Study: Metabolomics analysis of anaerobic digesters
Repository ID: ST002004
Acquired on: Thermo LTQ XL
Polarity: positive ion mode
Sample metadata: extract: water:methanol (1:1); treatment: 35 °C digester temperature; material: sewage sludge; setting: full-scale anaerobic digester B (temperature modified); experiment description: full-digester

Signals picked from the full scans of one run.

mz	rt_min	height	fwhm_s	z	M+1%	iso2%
79.989	1.11	1.4e5	28	-	-	-
88.075	1.13	2.0e5	17	-	-	-
286.118	1.13	1.3e4	16	-	-	-
709.073	1.16	8.9e4	111	-	-	-
181.037	1.16	6.8e4	21	-	-	-
712.067	1.16	1.1e4	20	-	-	-
143.063	1.16	9.1e3	20	-	-	-
177.043	1.17	3.2e5	12	-	-	-
717.061	1.17	9.2e4	111	-	-	-
166.107	1.19	1.5e4	20	-	-	-
101.071	1.19	8.5e3	5	-	-	-
114.091	1.20	1.8e4	17	-	-	-
141.066	1.20	9.3e3	41	-	-	-
71.037	1.20	9.3e3	36	-	-	-
287.116	1.22	2.4e4	6	-	-	-
716.060	1.22	1.2e4	34	-	-	-
414.321	1.23	1.2e4	60	-	-	-
159.043	1.25	2.9e4	24	-	-	-
394.352	1.25	9.9e3	35	-	-	-
714.063	1.26	1.4e4	20	-	-	-
131.070	1.28	8.7e3	37	-	-	-
151.096	1.30	1.2e5	30	-	-	-
88.063	1.30	1.7e4	14	-	-	-
267.180	1.30	8.4e3	10	-	-	-
287.116	1.33	2.2e4	9	-	-	-
195.125	1.34	1.1e4	5	-	-	-
281.195	1.34	8.5e3	10	-	-	-
232.043	1.36	1.9e4	28	-	-	-
124.086	1.36	1.6e4	59	-	-	-
60.044	1.37	1.5e5	19	-	-	-
179.040	1.39	3.2e5	18	-	-	-
168.122	1.39	5.4e4	38	-	-	-
173.078	1.39	1.3e4	34	-	-	-
196.067	1.39	8.8e3	8	-	-	-
124.040	1.39	8.6e3	31	-	-	-
338.050	1.40	6.2e4	108	-	-	-
719.058	1.40	3.7e4	82	-	-	-
142.016	1.40	2.1e4	50	-	-	-
81.044	1.40	9.2e3	18	-	-	-
215.089	1.45	2.7e4	27	-	-	-
287.116	1.45	2.0e4	15	-	-	-
176.099	1.45	1.2e4	26	-	-	-
208.117	1.46	1.1e4	23	-	-	-
89.059	1.46	1.0e4	19	-	-	-
64.015	1.48	2.6e5	26	1	2	-
210.133	1.48	8.0e4	32	1	12	-
60.044	1.49	1.8e5	5	-	-	-
175.096	1.49	1.6e5	35	-	-	-
217.104	1.49	6.2e4	52	-	-	-
59.060	1.51	2.6e5	7	-	-	-
193.106	1.51	2.7e4	32	-	-	-
88.063	1.54	2.3e4	7	-	-	-
712.067	1.54	1.1e4	15	-	-	-
105.090	1.54	1.1e4	36	-	-	-
283.049	1.55	3.9e4	8	-	-	-
234.040	1.55	1.0e4	41	-	-	-
194.070	1.55	9.2e3	43	-	-	-
60.044	1.58	1.7e5	6	-	-	-
212.149	1.60	6.2e4	50	-	-	-
159.043	1.61	3.1e4	69	-	-	-
195.087	1.61	8.5e3	6	-	-	-
268.097	1.66	1.1e4	10	-	-	-
130.158	1.68	8.6e4	86	-	-	-
245.076	1.69	1.0e4	44	-	-	-
81.044	1.69	9.0e3	7	-	-	-
59.060	1.71	2.2e5	5	-	-	-
287.116	1.72	2.2e4	26	-	-	-
124.087	1.74	8.9e3	13	-	-	-
74.096	1.77	9.2e4	49	-	-	-
257.179	1.77	1.1e4	16	-	-	-
195.087	1.80	8.7e3	25	-	-	-
707.075	1.84	2.4e4	30	-	-	-
234.040	1.84	1.4e4	5	-	-	-
289.040	1.84	1.2e4	47	-	-	-
306.263	1.86	1.8e4	114	-	-	-
81.044	1.86	8.8e3	32	-	-	-
64.015	1.90	2.8e5	16	-	-	-
59.060	1.90	2.3e5	4	-	-	-
60.044	1.92	1.8e5	5	-	-	-
438.378	1.99	1.6e4	77	-	-	-
164.110	2.01	2.2e5	45	-	-	-
261.130	2.03	4.1e4	67	-	-	-
272.170	2.03	1.2e4	77	-	-	-
378.321	2.03	9.2e3	17	-	-	-
266.124	2.04	1.5e4	30	-	-	-
408.367	2.04	8.9e3	22	-	-	-
711.069	2.06	2.0e5	107	-	-	-
715.064	2.06	1.6e5	110	-	-	-
285.046	2.06	6.2e4	105	-	-	-
340.047	2.06	5.6e4	33	-	-	-
230.046	2.06	1.9e4	5	-	-	-
733.996	2.06	9.3e3	45	-	-	-
240.152	2.07	2.0e4	41	-	-	-
79.989	2.10	2.5e5	44	-	-	-
287.116	2.10	2.1e4	14	-	-	-
239.148	2.12	2.3e5	80	-	-	-
287.043	2.15	4.0e4	63	-	-	-
141.066	2.15	9.1e3	16	-	-	-
406.202	2.16	1.5e4	39	-	-	-
254.159	2.18	9.0e4	72	-	-	-
324.069	2.18	1.7e4	17	-	-	-
336.053	2.19	3.2e4	41	-	-	-
721.054	2.19	1.3e4	14	-	-	-
394.352	2.19	1.1e4	55	-	-	-
219.122	2.21	5.0e4	65	1	16	-
79.989	2.24	2.2e5	3	-	-	-
164.110	2.24	2.1e5	21	-	-	-
136.061	2.24	1.5e4	26	-	-	-
496.419	2.25	8.8e3	25	-	-	-
256.175	2.30	1.0e5	57	-	-	-
242.284	2.30	4.6e4	29	1	21	-
83.060	2.30	2.4e4	14	-	-	-
240.152	2.30	2.1e4	33	-	-	-
301.204	2.30	1.5e4	85	-	-	-
105.042	2.30	1.1e4	5	-	-	-
64.015	2.32	3.2e5	15	-	-	-
79.989	2.32	3.1e5	17	-	-	-
283.175	2.32	5.2e4	102	1	11	-
123.091	2.32	3.8e4	22	-	-	-
146.980	2.32	1.7e4	21	-	-	-
81.987	2.32	1.4e4	14	-	-	-
60.044	2.35	2.4e5	18	-	-	-
287.116	2.36	1.8e4	16	-	-	-
145.097	2.36	9.2e3	6	-	-	-
64.015	2.38	2.8e5	5	-	-	-
735.994	2.39	8.5e3	11	-	-	-
336.053	2.42	2.8e4	22	-	-	-
165.113	2.42	1.1e4	37	-	-	-
81.987	2.44	1.4e4	9	-	-	-
124.087	2.44	8.9e3	17	-	-	-
122.096	2.45	1.1e4	10	-	-	-
105.042	2.48	9.4e3	22	-	-	-
74.096	2.51	7.0e4	7	-	-	-
327.201	2.53	9.9e3	13	-	-	-
255.163	2.53	9.0e3	39	-	-	-
345.231	2.54	9.6e3	19	-	-	-
59.060	2.57	2.4e5	27	-	-	-
259.115	2.57	2.8e4	69	-	-	-
114.091	2.57	1.6e4	58	-	-	-
177.043	2.59	2.6e5	39	-	-	-
713.067	2.59	2.0e5	108	-	-	-
274.273	2.59	1.8e5	69	1	15	-
342.044	2.59	2.0e4	12	-	-	-
88.063	2.59	1.6e4	13	-	-	-
318.300	2.61	8.5e3	14	-	-	-
88.075	2.62	1.9e5	64	-	-	-
74.096	2.62	8.7e4	5	-	-	-
137.045	2.64	2.9e5	4	-	-	-
458.346	2.64	1.1e4	39	-	-	-
424.363	2.65	1.0e4	16	-	-	-
482.404	2.67	1.8e4	22	-	-	-
305.157	2.68	2.7e4	27	-	-	-
468.388	2.68	1.0e4	15	-	-	-
83.060	2.71	2.9e4	19	-	-	-
232.043	2.71	9.0e3	14	-	-	-
88.075	2.73	2.8e5	6	-	-	-
181.027	2.73	1.8e4	29	-	-	-
133.027	2.73	1.1e4	16	-	-	-
286.118	2.73	1.1e4	6	-	-	-
349.182	2.73	9.0e3	19	-	-	-
136.061	2.77	7.4e4	8	-	-	-
287.116	2.77	2.5e4	22	-	-	-
64.015	2.82	2.0e5	18	-	-	-
59.060	2.82	1.5e5	6	-	-	-
526.430	2.85	1.1e4	7	-	-	-
136.061	2.87	1.4e5	6	-	-	-
252.113	2.87	1.6e4	10	-	-	-
267.046	2.88	1.8e4	18	-	-	-
214.016	2.88	1.8e4	17	-	-	-
59.060	2.90	1.3e5	7	-	-	-
252.102	2.90	1.2e4	18	-	-	-
60.044	2.91	2.1e5	6	-	-	-
112.895	2.96	8.3e3	47	-	-	-
59.060	3.01	1.1e5	5	-	-	-
227.175	3.01	7.0e4	29	1	13	-
128.070	3.01	2.5e4	35	-	-	-
137.064	3.01	9.5e3	15	-	-	-
268.096	3.02	1.7e4	18	-	-	-
145.097	3.05	1.1e5	31	1	5	-
253.106	3.05	2.2e4	25	-	-	-
269.107	3.07	1.5e5	48	-	-	-
253.112	3.07	1.4e5	27	-	-	-
148.096	3.07	1.2e5	30	1	5	-
144.982	3.07	6.9e4	16	-	-	-
64.015	3.08	2.5e5	7	-	-	-
130.086	3.08	1.3e4	28	-	-	-
81.987	3.08	1.3e4	24	-	-	-
252.103	3.10	1.8e4	12	-	-	-
252.104	3.12	2.6e4	14	-	-	-
300.201	3.13	1.2e5	116	-	-	-
142.016	3.13	5.2e4	63	-	-	-
269.101	3.13	2.4e4	44	-	-	-
138.049	3.15	8.1e4	21	-	-	-
144.982	3.15	6.8e4	53	-	-	-
137.043	3.15	2.7e4	3	-	-	-
286.107	3.15	8.9e3	8	-	-	-
59.060	3.16	1.3e5	21	-	-	-
252.115	3.16	1.9e4	19	-	-	-
553.210	3.16	8.7e3	30	-	-	-
136.061	3.18	3.5e5	20	-	-	-
